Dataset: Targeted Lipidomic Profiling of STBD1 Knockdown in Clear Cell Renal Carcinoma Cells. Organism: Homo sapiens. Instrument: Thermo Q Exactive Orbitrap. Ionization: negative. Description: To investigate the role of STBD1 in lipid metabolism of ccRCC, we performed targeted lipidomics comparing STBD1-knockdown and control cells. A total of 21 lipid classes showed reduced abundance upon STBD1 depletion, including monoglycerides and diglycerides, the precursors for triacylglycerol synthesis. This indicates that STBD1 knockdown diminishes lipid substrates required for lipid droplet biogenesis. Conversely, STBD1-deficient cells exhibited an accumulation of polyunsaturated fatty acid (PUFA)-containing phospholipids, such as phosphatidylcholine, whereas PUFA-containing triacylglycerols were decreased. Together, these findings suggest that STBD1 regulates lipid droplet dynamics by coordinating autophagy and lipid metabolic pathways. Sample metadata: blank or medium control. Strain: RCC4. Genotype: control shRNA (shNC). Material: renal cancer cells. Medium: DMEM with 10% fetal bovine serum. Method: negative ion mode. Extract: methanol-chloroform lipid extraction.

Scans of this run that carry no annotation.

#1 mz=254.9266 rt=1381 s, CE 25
ion 186.9400: 1.000, ion 184.1019: 0.079, ion 82.9557: 0.065, ion 78.9572: 0.110

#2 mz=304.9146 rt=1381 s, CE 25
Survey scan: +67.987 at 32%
ion 174.9552: 1.000, ion 146.9605: 0.137, ion 126.1183: 0.080, ion 97.4747: 0.159

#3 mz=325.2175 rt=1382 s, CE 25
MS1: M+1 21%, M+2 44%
ion 325.2160: 1.000, ion 280.2690: 0.186, ion 239.1268: 0.202, ion 201.0518: 0.182, ion 99.0276: 0.256

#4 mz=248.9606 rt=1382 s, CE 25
ion 112.9844: 1.000

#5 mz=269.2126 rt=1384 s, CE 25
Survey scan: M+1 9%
ion 269.2122: 1.000, ion 193.8461: 0.070, ion 187.8074: 0.076, ion 175.9802: 0.079, ion 154.8438: 0.069

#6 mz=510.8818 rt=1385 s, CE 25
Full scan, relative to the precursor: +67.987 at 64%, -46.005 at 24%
ion 368.5163: 0.266, ion 321.0294: 0.277, ion 238.9306: 0.311, ion 140.2813: 0.207, ion 109.3830: 0.252
ion 102.9552: 0.820, ion 97.4801: 1.000, ion 81.7068: 0.209

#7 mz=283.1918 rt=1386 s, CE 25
ion 283.1917: 1.000, ion 77.8975: 0.216

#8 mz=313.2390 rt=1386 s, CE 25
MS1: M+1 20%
ion 313.2389: 0.469, ion 248.9731: 0.670, ion 248.9405: 0.239, ion 244.8979: 0.545, ion 210.1500: 0.236
ion 151.0549: 0.227, ion 121.1561: 0.248, ion 114.9352: 0.391, ion 75.0067: 1.000

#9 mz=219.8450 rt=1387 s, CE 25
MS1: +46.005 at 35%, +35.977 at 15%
ion 219.8450: 1.000, ion 160.9159: 0.082, ion 91.0502: 0.079

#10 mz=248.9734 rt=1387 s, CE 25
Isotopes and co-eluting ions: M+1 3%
ion 248.9732: 1.000, ion 112.9843: 0.010

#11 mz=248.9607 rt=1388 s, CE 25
ion 112.9843: 1.000

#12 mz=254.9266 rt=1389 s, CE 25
ion 186.9399: 1.000, ion 78.9572: 0.154

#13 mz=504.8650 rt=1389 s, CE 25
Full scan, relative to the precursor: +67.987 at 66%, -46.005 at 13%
ion 457.9415: 0.447, ion 376.7593: 0.396, ion 303.8672: 0.367, ion 232.9139: 0.725, ion 174.9557: 0.520
ion 168.0273: 0.360, ion 164.9265: 1.000

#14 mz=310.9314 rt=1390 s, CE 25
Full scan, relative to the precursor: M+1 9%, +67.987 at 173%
ion 273.3916: 0.040, ion 197.6653: 0.036, ion 192.6879: 0.045, ion 174.9553: 1.000, ion 157.7953: 0.039
ion 146.9605: 0.068, ion 142.3912: 0.037, ion 121.7730: 0.038, ion 97.4814: 0.072, ion 97.4757: 0.102

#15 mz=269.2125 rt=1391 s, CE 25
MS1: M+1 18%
ion 269.2122: 1.000, ion 100.9770: 0.080

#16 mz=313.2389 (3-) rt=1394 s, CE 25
ion 820.4589: 0.304, ion 804.7856: 0.386, ion 313.2398: 1.000, ion 302.5705: 0.292, ion 255.2343: 0.341
ion 248.9721: 0.503, ion 244.8965: 0.837, ion 114.9347: 0.614, ion 77.3247: 0.346, ion 75.0066: 0.955

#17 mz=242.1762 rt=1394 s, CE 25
ion 242.1757: 0.719, ion 174.9552: 1.000, ion 146.9608: 0.291, ion 104.0713: 0.101

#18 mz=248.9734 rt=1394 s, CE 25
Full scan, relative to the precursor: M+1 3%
ion 248.9732: 1.000, ion 112.9843: 0.009

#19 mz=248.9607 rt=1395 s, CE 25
ion 112.9844: 1.000

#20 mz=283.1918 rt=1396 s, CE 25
ion 283.1922: 1.000, ion 202.8030: 0.447

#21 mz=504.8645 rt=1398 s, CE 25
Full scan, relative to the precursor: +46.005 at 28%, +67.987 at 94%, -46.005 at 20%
ion 316.0249: 0.542, ion 232.9141: 0.977, ion 164.9267: 1.000, ion 153.2427: 0.480, ion 122.3561: 0.498
ion 97.4786: 0.656

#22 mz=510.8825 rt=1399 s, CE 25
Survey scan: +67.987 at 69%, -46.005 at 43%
ion 121.7935: 0.500, ion 102.9551: 0.720, ion 97.4814: 1.000, ion 97.4754: 0.902

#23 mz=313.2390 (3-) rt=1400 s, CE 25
ion 759.8307: 0.258, ion 313.2395: 1.000, ion 248.9733: 0.521, ion 244.8975: 0.470, ion 149.9766: 0.233
ion 121.3166: 0.259, ion 114.9352: 0.589, ion 107.0736: 0.239, ion 97.4761: 0.407, ion 75.0068: 0.493

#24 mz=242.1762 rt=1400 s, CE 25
ion 242.1752: 0.840, ion 229.5855: 0.105, ion 174.9554: 1.000, ion 146.9600: 0.338, ion 108.2314: 0.096
ion 97.4941: 0.108, ion 97.4774: 0.243, ion 78.5713: 0.091

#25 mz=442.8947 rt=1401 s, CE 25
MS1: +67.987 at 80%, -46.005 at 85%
ion 325.2264: 0.512, ion 262.3199: 0.448, ion 187.5998: 0.430, ion 155.4489: 0.489, ion 102.9550: 0.973
ion 97.4799: 1.000, ion 97.4745: 0.625

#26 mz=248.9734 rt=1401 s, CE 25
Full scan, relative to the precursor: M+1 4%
ion 248.9731: 1.000, ion 112.9844: 0.009

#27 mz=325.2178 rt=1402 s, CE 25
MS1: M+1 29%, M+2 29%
ion 325.2178: 1.000, ion 113.4802: 0.139, ion 104.3021: 0.132

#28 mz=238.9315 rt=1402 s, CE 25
ion 205.9103: 0.151, ion 182.9169: 0.182, ion 102.9554: 1.000

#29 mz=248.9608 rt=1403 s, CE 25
ion 112.9843: 1.000

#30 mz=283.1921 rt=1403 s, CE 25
ion 283.1931: 1.000, ion 107.0475: 0.323

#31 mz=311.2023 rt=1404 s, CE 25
ion 311.1977: 0.247, ion 226.1522: 0.055, ion 174.9553: 1.000, ion 146.9603: 0.090, ion 143.8627: 0.048

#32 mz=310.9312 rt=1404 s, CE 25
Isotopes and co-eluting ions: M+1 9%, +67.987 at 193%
ion 174.9553: 1.000, ion 146.9605: 0.106, ion 109.6064: 0.042, ion 105.3619: 0.040, ion 88.7315: 0.038
ion 78.5180: 0.038

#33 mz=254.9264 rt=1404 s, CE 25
ion 254.9249: 0.099, ion 186.9405: 1.000, ion 112.9842: 0.094, ion 111.0034: 0.095, ion 82.9157: 0.093
ion 78.9571: 0.178

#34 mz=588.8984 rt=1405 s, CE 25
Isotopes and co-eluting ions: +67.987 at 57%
ion 556.3340: 0.313, ion 361.3064: 0.277, ion 265.0031: 0.275, ion 248.9604: 0.564, ion 171.8375: 0.299
ion 113.1315: 0.245, ion 112.9839: 1.000, ion 84.1137: 0.315

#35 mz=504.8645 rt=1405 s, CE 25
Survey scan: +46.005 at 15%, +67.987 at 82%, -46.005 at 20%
ion 495.4639: 0.596, ion 475.7515: 0.610, ion 232.9167: 0.685, ion 176.8685: 0.510, ion 174.9557: 1.000
ion 164.9264: 0.587

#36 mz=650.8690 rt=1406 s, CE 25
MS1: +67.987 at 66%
ion 426.6444: 0.269, ion 310.9334: 0.349, ion 250.5924: 0.203, ion 242.9416: 1.000, ion 182.4510: 0.287
ion 174.9556: 0.740, ion 108.6169: 0.208, ion 97.4812: 0.333, ion 97.4748: 0.438, ion 81.5338: 0.204

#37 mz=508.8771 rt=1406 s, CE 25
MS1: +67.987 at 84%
ion 304.9126: 1.000, ion 257.3975: 0.183, ion 204.0079: 0.218, ion 174.9550: 0.360, ion 139.7123: 0.186
ion 132.7725: 0.210, ion 117.6793: 0.191, ion 97.4791: 0.496

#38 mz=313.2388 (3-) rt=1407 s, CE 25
ion 807.4692: 0.253, ion 549.6851: 0.279, ion 313.2387: 1.000, ion 248.9739: 0.381, ion 244.8955: 0.463
ion 173.9448: 0.259, ion 116.5293: 0.228, ion 114.9350: 0.502, ion 97.4790: 0.755, ion 75.0066: 0.715

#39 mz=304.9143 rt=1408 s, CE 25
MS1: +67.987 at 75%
ion 219.5962: 0.071, ion 174.9556: 1.000, ion 146.9602: 0.191, ion 126.0956: 0.080, ion 76.1567: 0.079

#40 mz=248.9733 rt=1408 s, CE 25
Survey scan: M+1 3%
ion 248.9731: 1.000, ion 112.9845: 0.010

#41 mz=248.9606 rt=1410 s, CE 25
ion 112.9843: 1.000

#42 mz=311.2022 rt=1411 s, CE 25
ion 231.0700: 0.041, ion 174.9552: 1.000, ion 146.9602: 0.077, ion 141.9902: 0.051, ion 97.8741: 0.043

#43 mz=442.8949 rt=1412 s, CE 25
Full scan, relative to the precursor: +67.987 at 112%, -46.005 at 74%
ion 142.1432: 0.457, ion 102.9553: 1.000

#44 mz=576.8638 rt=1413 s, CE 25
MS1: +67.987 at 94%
ion 399.2023: 0.247, ion 318.0006: 0.243, ion 304.9137: 1.000, ion 286.2685: 0.245, ion 284.0344: 0.250
ion 189.2441: 0.313, ion 174.9559: 0.437, ion 80.9623: 0.274

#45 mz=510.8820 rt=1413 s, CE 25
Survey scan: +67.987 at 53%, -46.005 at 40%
ion 242.1205: 0.332, ion 238.9295: 0.443, ion 160.1742: 0.297, ion 102.9552: 1.000

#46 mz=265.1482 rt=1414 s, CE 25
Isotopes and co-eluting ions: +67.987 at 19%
ion 265.1472: 1.000, ion 215.5123: 0.148, ion 138.9681: 0.131, ion 135.6648: 0.144, ion 129.6934: 0.127
ion 97.4795: 0.296, ion 85.8319: 0.133

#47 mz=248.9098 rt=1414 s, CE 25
ion 112.9844: 1.000

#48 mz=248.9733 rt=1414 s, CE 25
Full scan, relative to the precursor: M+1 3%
ion 248.9732: 1.000, ion 112.9843: 0.010

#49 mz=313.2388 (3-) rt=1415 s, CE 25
ion 805.9531: 0.292, ion 778.3671: 0.287, ion 722.3583: 0.267, ion 313.2385: 1.000, ion 248.9722: 0.265
ion 244.8973: 0.411, ion 227.9001: 0.284, ion 114.9348: 0.406, ion 97.4754: 0.247, ion 75.0070: 0.563

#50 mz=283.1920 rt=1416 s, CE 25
ion 283.1934: 1.000, ion 195.7108: 0.439, ion 149.4174: 0.427, ion 126.0014: 0.374, ion 97.4798: 0.689
ion 97.4746: 0.413, ion 81.1270: 0.367, ion 75.7192: 0.414

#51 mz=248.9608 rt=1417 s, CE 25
ion 112.9845: 1.000

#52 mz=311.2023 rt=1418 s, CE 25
ion 250.8098: 0.042, ion 231.7356: 0.047, ion 174.9554: 1.000, ion 168.8459: 0.040, ion 155.8205: 0.046
ion 146.9604: 0.100, ion 120.0339: 0.041

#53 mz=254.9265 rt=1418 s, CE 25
ion 211.1708: 0.073, ion 186.9399: 1.000, ion 78.9570: 0.122

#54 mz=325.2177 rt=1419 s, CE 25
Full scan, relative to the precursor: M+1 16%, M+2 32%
ion 325.2171: 1.000, ion 242.1363: 0.200, ion 146.1024: 0.202, ion 127.9362: 0.189, ion 100.9937: 0.202
ion 93.9309: 0.237

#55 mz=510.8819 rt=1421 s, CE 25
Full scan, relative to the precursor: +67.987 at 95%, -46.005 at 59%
ion 338.0850: 0.409, ion 306.9143: 0.376, ion 251.1306: 0.369, ion 157.0184: 0.429, ion 102.9551: 1.000
ion 76.8905: 0.347

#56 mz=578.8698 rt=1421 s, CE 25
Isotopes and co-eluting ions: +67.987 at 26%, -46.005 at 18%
ion 549.6216: 0.352, ion 269.8469: 0.315, ion 194.5095: 0.336, ion 119.7965: 0.333, ion 114.3442: 0.265
ion 105.4853: 0.366, ion 97.4772: 1.000

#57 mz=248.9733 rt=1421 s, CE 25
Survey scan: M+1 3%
ion 248.9731: 1.000, ion 112.9843: 0.009

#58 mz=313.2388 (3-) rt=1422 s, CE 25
ion 789.7389: 0.410, ion 723.1947: 0.509, ion 519.5961: 0.339, ion 313.2384: 1.000, ion 248.9741: 0.430
ion 244.8972: 0.810, ion 202.8127: 0.329, ion 114.9350: 0.593, ion 97.4785: 0.843, ion 75.0066: 0.926

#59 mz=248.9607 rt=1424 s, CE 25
ion 112.9845: 1.000

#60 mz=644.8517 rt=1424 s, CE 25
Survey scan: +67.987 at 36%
ion 580.2445: 0.209, ion 304.9153: 1.000, ion 190.6354: 0.177, ion 190.4085: 0.171, ion 174.5097: 0.191
ion 97.4775: 0.386

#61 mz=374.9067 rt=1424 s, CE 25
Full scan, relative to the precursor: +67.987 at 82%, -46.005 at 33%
ion 238.8807: 0.557, ion 227.2567: 0.294, ion 220.2347: 0.327, ion 202.0210: 0.264, ion 189.8935: 0.332
ion 148.8089: 0.249, ion 102.9551: 1.000, ion 101.0406: 0.256

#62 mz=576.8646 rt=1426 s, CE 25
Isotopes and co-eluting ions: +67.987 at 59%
ion 304.9134: 1.000, ion 256.2389: 0.233, ion 233.8396: 0.246, ion 224.0579: 0.214, ion 202.1732: 0.228
ion 174.9562: 0.384, ion 146.1882: 0.209, ion 125.8575: 0.250, ion 106.0897: 0.190

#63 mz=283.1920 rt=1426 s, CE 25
ion 283.1949: 1.000, ion 228.7889: 0.597, ion 218.9873: 0.584, ion 78.0215: 0.522

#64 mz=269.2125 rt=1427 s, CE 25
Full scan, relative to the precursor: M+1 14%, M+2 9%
ion 269.2122: 1.000, ion 264.8517: 0.074

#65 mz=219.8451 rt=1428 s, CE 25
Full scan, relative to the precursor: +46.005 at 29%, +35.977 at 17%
ion 219.8452: 1.000, ion 112.9282: 0.086, ion 97.4794: 0.132

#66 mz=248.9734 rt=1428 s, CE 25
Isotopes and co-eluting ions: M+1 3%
ion 248.9731: 1.000, ion 112.9843: 0.011

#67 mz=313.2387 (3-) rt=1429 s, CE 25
ion 900.6071: 0.302, ion 313.2390: 1.000, ion 256.0561: 0.386, ion 248.9731: 0.479, ion 244.8962: 0.622
ion 114.9347: 0.437, ion 97.4795: 0.377, ion 75.0065: 0.813

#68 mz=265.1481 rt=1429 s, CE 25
ion 265.1482: 1.000, ion 188.8758: 0.148, ion 111.0595: 0.155, ion 97.4777: 0.330, ion 85.5954: 0.153

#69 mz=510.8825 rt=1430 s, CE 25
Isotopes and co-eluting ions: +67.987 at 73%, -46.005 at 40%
ion 319.5383: 0.313, ion 238.9328: 0.465, ion 229.4920: 0.357, ion 178.5438: 0.334, ion 116.1961: 0.317
ion 110.1292: 0.306, ion 102.9550: 0.717, ion 102.7112: 0.326, ion 97.4770: 1.000

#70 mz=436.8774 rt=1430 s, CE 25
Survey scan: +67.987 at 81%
ion 397.0252: 0.514, ion 310.9998: 0.619, ion 214.1054: 0.530, ion 202.9057: 0.525, ion 164.9265: 1.000
ion 133.0586: 0.529, ion 130.0781: 0.499, ion 87.0250: 0.532

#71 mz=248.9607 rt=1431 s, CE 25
ion 112.9844: 1.000

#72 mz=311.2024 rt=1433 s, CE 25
ion 311.1985: 0.375, ion 201.7716: 0.051, ion 174.9554: 1.000, ion 146.9601: 0.073

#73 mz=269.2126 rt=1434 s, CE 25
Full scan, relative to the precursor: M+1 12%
ion 269.2119: 1.000, ion 116.9779: 0.085

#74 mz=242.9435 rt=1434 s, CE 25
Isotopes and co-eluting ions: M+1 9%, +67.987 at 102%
ion 225.1488: 0.078, ion 174.9553: 1.000, ion 146.9604: 0.252, ion 87.8780: 0.033, ion 81.9679: 0.032

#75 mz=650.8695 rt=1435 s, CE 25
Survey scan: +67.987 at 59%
ion 583.4490: 0.255, ion 538.2585: 0.219, ion 310.9317: 0.384, ion 242.9427: 1.000, ion 228.7928: 0.213
ion 228.0683: 0.198, ion 174.9556: 0.994, ion 139.0461: 0.207

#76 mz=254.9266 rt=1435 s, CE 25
ion 254.9276: 0.097, ion 186.9402: 1.000

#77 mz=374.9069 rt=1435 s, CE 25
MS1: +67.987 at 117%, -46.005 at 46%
ion 329.1784: 0.194, ion 278.2625: 0.221, ion 238.8771: 0.244, ion 218.8395: 0.202, ion 109.0426: 0.218
ion 102.9550: 1.000, ion 102.0930: 0.216

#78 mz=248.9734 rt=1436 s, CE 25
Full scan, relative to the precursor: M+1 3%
ion 248.9732: 1.000, ion 112.9845: 0.011

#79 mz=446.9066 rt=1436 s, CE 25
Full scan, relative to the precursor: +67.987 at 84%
ion 273.7023: 0.074, ion 242.9436: 0.295, ion 174.9555: 1.000, ion 110.4302: 0.070, ion 97.4775: 0.215
ion 82.7812: 0.065

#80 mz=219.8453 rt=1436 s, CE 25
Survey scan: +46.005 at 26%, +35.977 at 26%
ion 219.8451: 1.000, ion 206.0738: 0.093, ion 129.8661: 0.106

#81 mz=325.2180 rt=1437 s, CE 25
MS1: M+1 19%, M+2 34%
ion 325.2182: 1.000, ion 193.6650: 0.177, ion 139.1139: 0.168, ion 121.5328: 0.183, ion 100.4557: 0.197
ion 97.4782: 0.516

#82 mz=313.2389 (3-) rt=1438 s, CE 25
ion 612.1306: 0.256, ion 313.2386: 0.667, ion 272.8167: 0.264, ion 248.9724: 0.312, ion 244.8971: 0.330
ion 188.2540: 0.246, ion 137.3925: 0.240, ion 114.9348: 0.489, ion 97.4784: 0.291, ion 75.0066: 1.000

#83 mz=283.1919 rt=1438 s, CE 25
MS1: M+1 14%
ion 283.1912: 1.000, ion 220.1409: 0.206, ion 191.1387: 0.226

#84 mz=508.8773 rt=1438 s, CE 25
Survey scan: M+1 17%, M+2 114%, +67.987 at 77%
ion 422.5721: 0.251, ion 304.9141: 1.000, ion 174.9558: 0.392, ion 97.4814: 0.311, ion 97.4763: 0.422
ion 84.1500: 0.226, ion 83.1459: 0.215, ion 77.7229: 0.206

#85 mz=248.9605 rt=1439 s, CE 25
ion 112.9844: 1.000

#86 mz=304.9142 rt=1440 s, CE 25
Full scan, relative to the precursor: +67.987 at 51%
ion 204.4099: 0.095, ion 174.9553: 1.000, ion 151.6738: 0.096, ion 146.9601: 0.171, ion 131.6599: 0.096
ion 110.3163: 0.090, ion 97.4794: 0.154
